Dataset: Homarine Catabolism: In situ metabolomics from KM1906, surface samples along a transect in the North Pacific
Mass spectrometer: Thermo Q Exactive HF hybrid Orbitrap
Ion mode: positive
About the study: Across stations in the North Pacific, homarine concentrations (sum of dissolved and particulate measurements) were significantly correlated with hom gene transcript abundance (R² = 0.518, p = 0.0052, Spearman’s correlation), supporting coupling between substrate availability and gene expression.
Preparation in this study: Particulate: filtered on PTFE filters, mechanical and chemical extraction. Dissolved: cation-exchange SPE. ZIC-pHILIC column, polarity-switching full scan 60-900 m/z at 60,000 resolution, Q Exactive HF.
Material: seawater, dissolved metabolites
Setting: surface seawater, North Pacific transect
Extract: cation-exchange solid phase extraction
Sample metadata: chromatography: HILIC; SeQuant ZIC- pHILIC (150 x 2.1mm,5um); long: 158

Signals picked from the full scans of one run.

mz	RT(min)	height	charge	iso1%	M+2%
217.097	21.00	1.6e4	-	-	-
170.118	21.00	1.6e4	-	-	-
120.072	21.00	1.5e4	-	-	-
127.112	21.01	2.7e4	-	-	-
390.964	21.01	2.2e4	-	-	-
111.039	21.01	2.2e4	-	-	-
370.982	21.01	2.2e4	-	-	-
226.904	21.01	2.1e4	-	-	-
101.035	21.01	2.0e4	-	-	-
210.930	21.01	1.9e4	-	-	-
255.116	21.01	1.8e4	-	-	-
173.081	21.01	1.8e4	-	-	-
183.138	21.01	1.8e4	-	-	-
447.347	21.01	1.8e4	-	-	-
264.890	21.01	1.5e4	-	-	-
316.188	21.03	2.4e4	-	-	-
381.880	21.03	1.7e4	-	-	-
166.050	21.03	1.5e4	-	-	-
312.041	21.04	2.0e4	-	-	-
313.983	21.06	3.3e4	-	-	-
127.087	21.06	1.9e4	-	-	-
130.065	21.06	1.5e4	-	-	-
352.910	21.07	1.6e4	-	-	-
143.154	21.09	1.7e4	-	-	-
464.883	21.09	1.5e4	-	-	-
230.065	21.10	4.1e4	-	-	-
230.175	21.10	1.9e4	-	-	-
237.076	21.10	1.8e4	-	-	-
178.903	21.10	1.7e4	-	-	-
172.097	21.10	1.7e4	-	-	-
391.961	21.12	7.6e4	1	20	-
236.113	21.12	5.7e4	-	-	-
261.143	21.12	2.8e4	-	-	-
323.910	21.12	1.8e4	-	-	-
552.872	21.12	1.6e4	-	-	-
129.066	21.12	1.5e4	-	-	-
127.076	21.13	3.1e4	-	-	-
213.278	21.13	2.8e4	-	-	-
214.906	21.13	2.2e4	-	-	-
414.836	21.13	2.2e4	-	-	-
146.926	21.13	1.8e4	-	-	-
135.067	21.13	1.7e4	-	-	-
119.062	21.13	1.6e4	-	-	-
302.882	21.13	1.6e4	-	-	-
214.255	21.13	1.6e4	-	-	-
274.122	21.15	2.1e4	-	-	-
181.939	21.16	3.6e4	-	-	-
259.916	21.16	2.0e4	-	-	-
222.966	21.16	1.9e4	-	-	-
276.921	21.18	1.6e4	-	-	-
172.116	21.18	1.5e4	-	-	-
229.199	21.18	1.5e4	-	-	-
358.877	21.21	1.8e4	-	-	-
125.091	21.21	1.6e4	-	-	-
183.939	21.21	1.6e4	-	-	-
237.075	21.23	1.9e4	-	-	-
240.142	21.23	1.6e4	-	-	-
300.928	21.23	1.5e4	-	-	-
195.088	21.24	1.5e4	-	-	-
234.134	21.26	2.3e4	-	-	-
185.117	21.26	2.1e4	-	-	-
233.968	21.27	2.3e4	-	-	-
172.133	21.27	2.0e4	-	-	-
156.077	21.27	1.7e4	-	-	-
220.932	21.27	1.5e4	-	-	-
251.985	21.27	1.5e4	-	-	-
157.086	21.27	1.5e4	-	-	-
128.107	21.29	2.9e4	-	-	-
336.859	21.29	2.2e4	-	-	-
124.041	21.29	2.1e4	-	-	-
109.065	21.29	2.0e4	-	-	-
104.107	21.32	1.7e4	-	-	-
89.060	21.32	1.7e4	-	-	-
496.872	21.33	1.7e4	-	-	-
141.051	21.35	5.0e4	-	-	-
274.994	21.35	1.6e4	-	-	-
335.978	21.35	1.5e4	-	-	-
120.072	21.35	1.5e4	-	-	-
130.061	21.37	2.5e4	-	-	-
174.113	21.37	2.2e4	-	-	-
167.154	21.37	1.9e4	-	-	-
164.971	21.37	1.6e4	-	-	-
213.185	21.37	1.6e4	-	-	-
119.086	21.37	1.5e4	-	-	-
97.051	21.41	2.1e4	-	-	-
198.950	21.43	1.8e4	-	-	-
232.114	21.44	1.6e4	-	-	-
209.154	21.46	1.9e4	-	-	-
213.077	21.47	1.8e4	-	-	-
128.093	21.47	1.6e4	-	-	-
152.128	21.49	2.3e4	-	-	-
179.011	21.52	2.1e4	-	-	-
136.076	21.52	2.0e4	-	-	-
340.268	21.54	1.8e4	-	-	-
234.116	21.55	1.9e4	-	-	-
182.027	21.55	1.7e4	-	-	-
172.116	21.55	1.5e4	-	-	-
143.011	21.60	1.6e4	-	-	-
103.087	21.63	2.0e4	-	-	-
100.051	21.65	1.8e4	-	-	-
